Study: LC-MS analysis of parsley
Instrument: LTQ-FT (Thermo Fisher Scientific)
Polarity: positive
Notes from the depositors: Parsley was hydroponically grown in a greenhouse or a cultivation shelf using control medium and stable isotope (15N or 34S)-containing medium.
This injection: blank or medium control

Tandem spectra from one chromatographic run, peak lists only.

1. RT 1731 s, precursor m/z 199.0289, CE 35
++++ (>50%): 157.888. +++ (20-50%): 80.989 / 83.018 / 95.058 / 97.063 / 107.102 / 111.125 / 120.974. ++ (5-20%): 67.010 / 69.020 / 72.039 / 78.995 / 93.018 / 100.121 / 109.009 / 114.138 / 123.043 / 125.163 / 128.039 / 135.047 / 163.179 / 181.118.

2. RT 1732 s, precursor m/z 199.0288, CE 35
++++ (>50%): 157.912. +++ (20-50%): 83.081 / 97.116 / 111.086 / 120.987. ++ (5-20%): 67.011 / 69.042 / 71.015 / 72.029 / 78.924 / 81.071 / 93.063 / 95.076 / 100.038 / 105.034 / 107.061 / 114.076 / 125.158 / 128.103 / 135.085 / 180.177 / 181.061.

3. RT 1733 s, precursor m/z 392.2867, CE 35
++++ (>50%): 149.046. +++ (20-50%): 150.079 / 350.864. ++ (5-20%): 166.988 / 210.079 / 260.750 / 261.757 / 278.854 / 279.919 / 301.903 / 303.065 / 336.956 / 346.076 / 347.336 / 374.032. + (<5%): 168.153 / 252.246 / 315.200 / 355.044 / 356.073 / 375.027.

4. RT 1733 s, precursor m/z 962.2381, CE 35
++++ (>50%): 887.866 / 919.638. +++ (20-50%): 916.030 / 917.915 / 944.308.

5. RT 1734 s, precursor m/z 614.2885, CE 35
++++ (>50%): 594.852 / 596.336. +++ (20-50%): 477.141 / 568.107 / 571.749 / 578.166 / 597.345. ++ (5-20%): 174.892 / 358.237 / 370.261 / 542.261 / 572.670 / 588.730. + (<5%): 245.058 / 570.579.

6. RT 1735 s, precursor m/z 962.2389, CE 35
++++ (>50%): 899.569 / 923.434 / 933.704. +++ (20-50%): 944.225. ++ (5-20%): 524.556.

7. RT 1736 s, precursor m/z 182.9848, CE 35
++++ (>50%): 141.993.

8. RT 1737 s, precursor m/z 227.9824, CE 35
++++ (>50%): 186.954. + (<5%): 209.976.

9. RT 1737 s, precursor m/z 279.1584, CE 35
++++ (>50%): 204.834. +++ (20-50%): 149.059. ++ (5-20%): 167.044 / 237.922 / 261.093.

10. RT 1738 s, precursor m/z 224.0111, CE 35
++++ (>50%): 182.971. +++ (20-50%): 151.959 / 153.110 / 207.075 / 208.065. ++ (5-20%): 168.104 / 195.128 / 196.135 / 205.085 / 206.052 / 208.902. + (<5%): 93.015 / 121.088 / 167.120 / 177.171 / 177.938.

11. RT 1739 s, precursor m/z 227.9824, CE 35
++++ (>50%): 186.895. + (<5%): 210.081.

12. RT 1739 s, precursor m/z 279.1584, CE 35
++++ (>50%): 204.844. +++ (20-50%): 149.061. ++ (5-20%): 166.971 / 237.967 / 261.030.

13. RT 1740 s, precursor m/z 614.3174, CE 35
++++ (>50%): 376.805 / 568.082 / 592.783 / 595.632 / 596.304 / 604.258. +++ (20-50%): 299.261 / 307.287 / 597.312 / 600.608. ++ (5-20%): 254.919 / 257.077 / 354.338 / 536.405 / 572.649 / 575.949 / 587.680 / 598.663.

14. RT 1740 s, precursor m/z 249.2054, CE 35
++++ (>50%): 173.142. +++ (20-50%): 114.992. ++ (5-20%): 101.047 / 117.023 / 174.990 / 189.006 / 193.106 / 203.051 / 208.140 / 231.025. + (<5%): 191.012 / 208.970.

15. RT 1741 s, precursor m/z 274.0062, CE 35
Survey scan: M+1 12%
++++ (>50%): 203.240 / 232.881 / 255.172 / 256.163. +++ (20-50%): 149.092 / 217.062 / 250.928. ++ (5-20%): 107.101 / 147.182 / 147.855 / 156.992 / 158.976 / 176.787 / 196.019 / 228.062 / 232.191 / 241.997 / 245.181 / 245.997 / 247.126 / 257.035 / 262.243.

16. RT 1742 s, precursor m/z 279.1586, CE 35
++++ (>50%): 204.931. +++ (20-50%): 148.974. ++ (5-20%): 166.971 / 237.846 / 261.056.

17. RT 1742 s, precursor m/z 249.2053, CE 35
++++ (>50%): 172.968. +++ (20-50%): 114.957. ++ (5-20%): 117.018 / 174.888 / 208.056 / 231.108. + (<5%): 193.199 / 221.150.

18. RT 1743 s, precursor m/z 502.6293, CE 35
++++ (>50%): 456.514 / 462.191 / 484.263 / 485.272 / 493.200. +++ (20-50%): 201.135 / 349.782 / 448.427 / 467.335 / 478.259 / 486.502. ++ (5-20%): 175.951 / 221.049 / 276.929 / 458.870 / 461.106 / 466.446 / 472.127.

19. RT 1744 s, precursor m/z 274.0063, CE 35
++++ (>50%): 233.052 / 255.236 / 255.995. +++ (20-50%): 228.106 / 245.150. ++ (5-20%): 105.878 / 109.087 / 123.012 / 130.001 / 135.982 / 149.161 / 160.073 / 165.155 / 175.144 / 196.134 / 213.973 / 215.987 / 229.110 / 243.872 / 245.944 / 251.063. + (<5%): 250.104.

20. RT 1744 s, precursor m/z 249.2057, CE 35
++++ (>50%): 173.048. +++ (20-50%): 114.943. ++ (5-20%): 100.937 / 117.024 / 174.908 / 193.069 / 203.007 / 207.955 / 231.053. + (<5%): 221.137.

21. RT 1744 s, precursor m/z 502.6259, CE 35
++++ (>50%): 416.811 / 485.164. +++ (20-50%): 390.102 / 404.114 / 428.310 / 428.932 / 442.986 / 457.406 / 461.127 / 467.122 / 474.444 / 484.217. ++ (5-20%): 260.282 / 296.067 / 352.916 / 362.973 / 455.882 / 466.058 / 471.817 / 486.852.

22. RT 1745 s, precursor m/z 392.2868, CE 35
++++ (>50%): 149.110. +++ (20-50%): 150.036. ++ (5-20%): 167.000 / 167.794 / 279.237 / 280.225 / 331.899 / 345.967 / 346.734 / 350.906 / 370.841 / 374.006 / 375.158. + (<5%): 195.126 / 289.268 / 293.230 / 310.211 / 319.202.

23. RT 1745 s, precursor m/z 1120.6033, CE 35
++++ (>50%): 990.062 / 1023.557. +++ (20-50%): 774.187 / 1077.240. ++ (5-20%): 878.254.

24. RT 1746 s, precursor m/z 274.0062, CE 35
++++ (>50%): 233.051 / 256.124. +++ (20-50%): 232.180. ++ (5-20%): 122.915 / 139.022 / 148.972 / 158.918 / 170.870 / 188.838 / 193.164 / 199.157 / 202.135 / 213.152 / 217.109 / 226.093 / 228.075 / 231.199 / 239.215 / 246.275 / 251.002. + (<5%): 87.014 / 247.112.

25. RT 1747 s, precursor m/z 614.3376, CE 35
++++ (>50%): 568.053 / 596.331. +++ (20-50%): 427.219 / 446.540 / 517.318 / 521.233 / 539.459 / 577.167 / 597.429 / 599.931. ++ (5-20%): 307.302 / 309.086 / 357.220 / 510.523 / 574.827 / 582.366 / 595.547 / 599.092 / 605.872.

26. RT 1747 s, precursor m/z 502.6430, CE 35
++++ (>50%): 484.345 / 485.255. +++ (20-50%): 370.948 / 456.834 / 461.856. ++ (5-20%): 185.057 / 204.083 / 292.842 / 296.220 / 358.201 / 359.171 / 375.109 / 413.938 / 428.187 / 439.179 / 442.106 / 460.864 / 466.176 / 479.465 / 492.767 / 493.738.

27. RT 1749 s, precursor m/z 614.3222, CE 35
++++ (>50%): 558.862 / 596.395 / 602.361. +++ (20-50%): 242.977 / 262.831 / 307.785 / 543.907 / 560.942 / 570.350 / 595.451 / 597.085. ++ (5-20%): 450.084 / 507.144 / 539.421 / 552.094 / 554.857 / 555.984 / 556.661 / 573.062 / 578.120 / 581.009 / 604.503.

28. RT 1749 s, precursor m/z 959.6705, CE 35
++++ (>50%): 927.987 / 944.585. +++ (20-50%): 886.243 / 915.616 / 926.017 / 941.911. ++ (5-20%): 912.974.

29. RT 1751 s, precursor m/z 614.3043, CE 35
++++ (>50%): 567.613 / 595.526 / 596.420. +++ (20-50%): 337.108 / 527.962 / 545.164 / 568.671 / 572.747 / 586.017. ++ (5-20%): 251.078 / 295.167 / 359.000 / 385.168 / 404.045 / 523.201 / 529.820 / 570.389 / 589.632 / 591.953. + (<5%): 284.245.

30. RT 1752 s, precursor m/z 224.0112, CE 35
++++ (>50%): 182.892. +++ (20-50%): 153.049 / 207.205. ++ (5-20%): 145.022 / 178.105 / 201.020 / 205.167 / 206.087 / 208.123 / 210.126. + (<5%): 153.951 / 165.105 / 181.174 / 196.157 / 204.095.
